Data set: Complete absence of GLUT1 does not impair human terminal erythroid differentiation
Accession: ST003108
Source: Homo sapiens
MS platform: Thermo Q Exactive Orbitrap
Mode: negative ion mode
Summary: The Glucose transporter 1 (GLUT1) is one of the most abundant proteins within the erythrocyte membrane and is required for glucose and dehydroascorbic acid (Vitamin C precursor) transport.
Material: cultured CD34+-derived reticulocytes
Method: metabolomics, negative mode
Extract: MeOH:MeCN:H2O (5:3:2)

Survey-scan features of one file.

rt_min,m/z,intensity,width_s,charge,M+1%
4.57,141.0544,1.6e3,7,-,-
4.57,254.8648,1.4e3,4,-,-
4.57,269.2485,1.3e3,8,-,-
4.57,217.0023,1.2e3,3,-,-
4.58,222.8712,1.5e3,7,-,-
4.59,300.9530,1.4e3,12,-,-
4.59,164.8881,1.2e3,6,-,-
4.60,747.1362,1.8e3,7,-,-
4.60,262.8716,1.5e3,5,-,-
4.60,156.9428,1.5e3,18,-,-
4.60,77.9680,1.4e3,5,-,-
4.61,158.9379,1.9e3,10,-,-
4.61,201.1124,1.8e3,10,-,-
4.61,282.9573,1.2e3,3,-,-
4.62,99.9242,6.8e3,25,-,-
4.62,176.8579,2.4e3,14,-,-
4.62,320.8612,1.7e3,9,-,-
4.62,229.0249,1.3e3,5,-,-
4.62,176.9483,1.7e3,13,-,-
4.62,377.0038,1.4e3,3,-,-
4.62,240.8647,1.3e3,5,-,-
4.63,172.1414,1.6e3,7,-,-
4.63,154.9351,1.5e3,5,-,-
4.63,136.9608,1.4e3,4,-,-
4.64,416.8991,1.5e3,11,-,-
4.64,144.0653,1.4e3,15,-,-
4.64,139.0217,1.2e3,5,-,-
4.64,208.8481,1.1e3,5,-,-
4.65,125.0594,2.3e3,23,-,-
4.65,298.0467,1.9e3,6,-,-
4.65,288.9007,1.6e3,8,-,-
4.65,144.9222,1.4e3,5,-,-
4.65,132.0289,1.2e3,3,-,-
4.66,134.9717,1.5e4,3,-,-
4.66,97.0392,2.2e3,5,-,-
4.66,597.0989,2.1e3,18,-,-
4.66,154.0497,1.5e3,6,-,-
4.66,192.9257,1.3e3,8,-,-
4.66,317.8899,1.3e3,8,-,-
4.66,656.1603,1.2e3,9,-,-
4.67,893.1556,2.1e3,5,-,-
4.67,264.9262,1.8e3,22,-,-
4.68,803.1063,1.8e3,16,-,-
4.68,164.0342,1.5e3,3,-,-
4.68,125.0958,1.4e3,8,-,-
4.68,684.1736,1.4e3,9,-,-
4.68,181.9464,1.1e3,5,-,-
4.68,258.9423,2.4e3,13,-,-
4.68,213.0551,2.3e3,41,-,-
4.68,730.1791,2.0e3,13,-,-
4.68,91.0273,1.6e3,18,-,-
4.68,350.8701,1.6e3,7,-,-
4.68,168.9721,1.5e3,5,-,-
4.68,140.0341,1.3e3,11,-,-
4.68,103.0022,1.3e3,7,-,-
4.68,138.0547,1.2e3,5,-,-
4.69,68.0126,5.8e3,15,-,-
4.69,149.0233,1.6e3,3,-,-
4.69,194.8760,1.4e3,8,-,-
4.69,151.0501,1.3e3,5,-,-
4.70,84.9891,3.6e4,4,-,-
4.70,115.0750,2.1e4,14,-,-
4.70,118.9255,1.0e4,9,-,-
4.70,122.0233,7.2e3,17,-,-
4.70,140.9846,3.5e3,3,-,-
4.70,119.0336,2.6e3,4,-,-
4.70,163.0390,2.2e3,24,-,-
4.70,139.9093,2.2e3,8,-,-
4.70,392.9380,2.0e3,19,-,-
4.70,144.0735,1.9e3,2,-,-
4.70,134.0234,1.9e3,27,-,-
4.70,97.0280,1.8e3,10,-,-
4.70,180.8895,1.8e3,8,-,-
4.70,181.0708,1.7e3,3,-,-
4.70,671.0998,1.7e3,17,-,-
4.70,91.0285,1.7e3,18,-,-
4.70,207.9445,1.6e3,7,-,-
4.70,368.8933,1.6e3,5,-,-
4.70,141.0544,1.6e3,4,-,-
4.70,328.9844,1.5e3,13,-,-
4.70,225.1855,1.5e3,5,-,-
4.70,241.8698,1.4e3,8,-,-
4.70,256.8655,1.4e3,3,-,-
4.70,126.9036,1.4e3,11,-,-
4.70,158.9493,1.3e3,5,-,-
4.71,134.9717,1.8e4,3,-,-
4.71,222.9152,2.0e3,6,-,-
4.71,268.9420,1.8e3,3,-,-
4.71,340.7960,1.4e3,3,-,-
4.72,330.9169,1.7e3,7,-,-
4.72,120.8953,1.7e3,3,-,-
4.72,312.8932,1.1e3,5,-,-
4.73,199.0968,1.8e3,5,-,-
4.74,241.1806,1.7e3,13,-,-
4.74,163.0219,1.6e3,11,-,-
4.74,242.8668,1.2e3,5,-,-
4.74,581.1399,2.0e3,9,-,-
4.74,214.9389,1.9e3,12,-,-
4.74,288.8874,1.4e3,7,-,-
4.74,197.9572,1.4e3,4,-,-
4.74,155.0450,1.3e3,6,-,-
4.74,238.8354,1.1e3,6,-,-
4.75,238.8845,1.5e3,12,-,-
4.75,354.9610,1.3e3,3,-,-
4.76,150.8883,1.1e4,4,-,-
4.76,256.8655,2.0e3,5,-,-
4.76,163.0026,1.7e3,8,-,-
4.76,136.8975,1.7e3,6,-,-
4.76,248.8947,1.3e3,4,-,-
4.76,151.8885,1.2e3,4,-,-
4.76,445.0845,1.1e3,5,-,-
4.76,240.8812,1.1e3,6,-,-
4.77,196.9031,2.8e3,2,-,-
4.77,730.1791,1.9e3,10,-,-
4.77,209.0036,1.7e3,11,-,-
4.77,747.1375,1.3e3,4,-,-
4.77,150.0079,1.3e3,4,-,-
4.77,222.9314,1.2e3,10,-,-
4.78,246.8903,1.7e3,6,-,-
4.78,136.0503,1.3e3,3,-,-
4.78,184.9848,1.2e3,8,-,-
4.79,668.1414,1.4e3,5,-,-
4.79,804.1062,1.3e3,5,-,-
4.80,176.9484,1.3e3,6,-,-
4.80,138.9402,1.4e3,7,-,-
4.80,177.8880,1.3e3,6,-,-
4.81,113.0594,2.0e3,10,-,-
4.81,180.9884,1.4e3,11,-,-
4.81,158.9242,1.3e3,5,-,-
4.82,138.0183,1.0e4,5,-,-
4.82,268.9420,1.6e3,9,-,-
4.82,276.9426,1.6e3,10,-,-
4.82,97.0280,1.2e3,5,-,-
4.83,684.1732,1.3e3,8,-,-
4.84,158.8920,9.6e3,10,-,-
4.84,118.9254,7.2e3,5,-,-
4.84,178.9785,1.9e3,7,-,-
4.84,91.0278,1.7e3,5,-,-
4.84,200.9442,1.6e3,8,-,-
4.84,224.9154,1.5e3,8,-,-
4.84,274.8795,1.4e3,8,-,-
4.85,182.8606,1.7e3,4,-,-
4.85,641.1268,1.7e3,7,-,-
4.85,302.8643,1.3e3,7,-,-
4.85,262.8715,1.2e3,6,-,-
4.86,116.0784,1.7e3,8,-,-
4.86,216.0542,1.6e3,11,-,-
4.86,170.0449,1.3e3,9,-,-
4.86,132.8665,1.3e3,2,-,-
4.86,99.0436,1.2e3,5,-,-
4.86,193.0859,1.2e3,6,-,-
4.86,262.9551,1.8e3,4,-,-
4.86,176.8832,1.4e3,9,-,-
4.86,139.0752,1.1e3,4,-,-
4.87,208.9603,1.7e3,22,-,-
4.87,803.1062,1.7e3,8,-,-
4.87,132.0554,1.4e3,5,-,-
4.87,344.9314,1.4e3,6,-,-
4.87,350.8700,1.4e3,11,-,-
4.87,156.9424,1.2e3,5,-,-
4.88,134.9717,1.5e4,4,-,-
4.88,140.9847,2.8e3,4,-,-
4.88,107.0236,1.4e3,5,-,-
4.88,253.0828,1.2e3,6,-,-
4.88,183.1380,1.2e3,5,-,-
4.89,84.9891,2.8e4,9,-,-
4.89,118.9254,8.4e3,6,-,-
4.89,320.8616,1.9e3,9,-,-
4.89,103.0022,1.8e3,9,-,-
4.89,207.9445,1.7e3,6,-,-
4.89,126.9036,1.7e3,6,-,-
4.89,747.1370,1.7e3,6,-,-
4.89,228.2046,1.6e3,2,-,-
4.89,225.1855,1.3e3,11,-,-
4.90,146.0235,2.1e4,7,-,-
4.90,206.8501,1.6e3,7,-,-
4.90,133.0128,1.5e3,7,-,-
4.90,804.1057,1.1e3,6,-,-
4.91,302.9392,1.4e3,7,-,-
4.92,202.9025,1.2e3,8,-,-
4.92,172.9281,1.2e3,3,-,-
4.93,134.9718,1.4e4,6,-,-
4.93,97.0392,2.2e3,11,-,-
4.93,158.9430,2.0e3,3,-,-
4.94,362.8915,1.6e3,4,-,-
4.94,111.0437,1.5e3,5,-,-
4.94,730.1784,1.3e3,4,-,-
4.94,176.9483,1.2e3,4,-,-
4.96,199.0967,1.9e3,7,-,-
4.97,158.8920,8.4e3,4,-,-
4.98,893.1567,1.2e3,4,-,-
4.98,170.9776,1.1e3,4,-,-
